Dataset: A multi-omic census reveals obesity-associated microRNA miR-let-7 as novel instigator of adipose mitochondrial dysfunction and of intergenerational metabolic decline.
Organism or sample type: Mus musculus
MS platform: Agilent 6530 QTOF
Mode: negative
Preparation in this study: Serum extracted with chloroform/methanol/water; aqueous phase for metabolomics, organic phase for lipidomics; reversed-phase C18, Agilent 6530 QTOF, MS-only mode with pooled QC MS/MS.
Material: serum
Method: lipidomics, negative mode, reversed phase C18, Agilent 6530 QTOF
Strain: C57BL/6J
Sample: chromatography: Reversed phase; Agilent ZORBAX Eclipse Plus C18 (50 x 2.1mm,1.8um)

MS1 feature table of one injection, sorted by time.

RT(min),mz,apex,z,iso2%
3.38,672.449,2.4e3,1,25
3.38,495.268,1.7e3,-,-
3.38,233.029,1.4e3,-,-
3.38,433.257,1.2e3,-,-
3.38,423.140,1.2e3,-,-
3.38,195.080,1.2e3,-,-
3.39,422.148,1.3e3,-,-
3.40,351.251,3.0e3,-,-
3.40,671.449,2.2e3,-,-
3.40,747.469,1.4e3,1,-
3.42,146.971,1.2e3,-,-
3.42,684.447,1.1e3,-,-
3.43,614.444,2.8e3,1,-
3.44,267.232,1.4e3,-,-
3.45,638.438,2.5e3,1,-
3.45,277.187,1.5e3,-,-
3.46,423.151,1.5e3,-,-
3.46,397.227,1.5e3,-,-
3.46,471.273,1.2e3,-,-
3.47,155.000,1.5e3,-,-
3.48,305.222,2.0e3,-,-
3.48,217.122,1.6e3,-,-
3.48,388.026,1.1e3,-,-
3.49,225.010,1.4e3,-,-
3.49,621.436,1.2e3,-,-
3.51,239.096,2.3e3,-,-
3.51,422.147,1.1e3,-,-
3.52,621.001,1.3e3,-,-
3.52,664.452,1.2e3,1,-
3.52,283.037,1.4e3,-,-
3.52,209.004,1.4e3,-,-
3.52,684.887,1.1e3,-,-
3.52,688.460,1.1e3,-,-
3.53,158.938,1.3e3,-,-
3.54,588.452,2.6e3,-,-
3.54,703.445,1.5e3,1,-
3.54,739.462,1.2e3,1,-
3.55,711.426,1.2e3,-,-
3.56,377.266,1.7e3,1,-
3.57,738.457,2.7e3,-,-
3.57,659.434,2.6e3,1,-
3.57,627.425,1.8e3,-,-
3.57,598.449,1.6e3,-,-
3.57,281.382,1.4e3,-,-
3.57,710.425,2.4e3,-,-
3.57,820.459,2.0e3,1,-
3.57,639.412,1.6e3,-,-
3.58,668.456,1.2e3,-,-
3.59,609.434,2.6e3,1,26
3.60,648.482,1.6e3,-,-
3.61,628.457,2.8e3,1,-
3.61,283.032,1.3e3,-,-
3.61,456.991,1.1e3,-,-
3.62,782.486,1.1e3,1,-
3.63,197.049,1.8e3,-,-
3.65,179.058,1.3e3,-,-
3.66,423.311,2.1e3,-,-
3.66,462.368,1.1e3,-,-
3.67,620.996,1.2e3,-,-
3.67,702.484,1.1e3,-,-
3.68,217.121,1.9e3,-,-
3.68,155.001,1.5e3,-,-
3.69,422.137,1.6e3,-,-
3.69,223.141,1.4e3,-,-
3.69,317.284,1.2e3,-,-
3.71,677.433,2.2e3,1,-
3.71,792.545,1.7e3,-,-
3.71,501.240,1.6e3,-,-
3.71,769.265,1.5e3,-,-
3.72,753.523,2.3e3,1,-
3.72,335.221,1.3e3,-,-
3.72,311.168,1.2e3,-,-
3.72,294.181,1.2e3,-,-
3.72,463.241,1.2e3,-,-
3.72,267.231,1.2e3,-,-
3.73,687.261,3.3e3,-,-
3.73,419.238,3.3e3,-,-
3.73,605.259,3.0e3,1,-
3.73,291.198,2.7e3,1,-
3.73,381.239,2.6e3,1,-
3.73,693.278,2.5e3,1,-
3.73,368.243,2.3e3,-,-
3.73,351.250,1.9e3,-,-
3.73,669.459,1.5e3,-,-
3.73,835.527,1.4e3,1,-
3.74,395.274,1.6e3,-,-
3.74,775.280,1.3e3,-,-
3.74,319.230,1.3e3,-,-
3.74,285.181,1.2e3,-,-
3.75,851.268,1.3e3,-,-
3.75,383.316,1.2e3,-,-
3.76,239.096,2.8e3,-,-
3.76,101.002,1.8e3,-,-
3.76,533.307,1.5e3,-,-
3.76,277.185,2.4e3,-,-
3.76,283.035,1.4e3,-,-
3.76,225.012,1.1e3,-,-
3.76,321.000,1.1e3,-,-
3.77,179.055,1.3e3,-,-
3.77,583.402,1.3e3,-,-
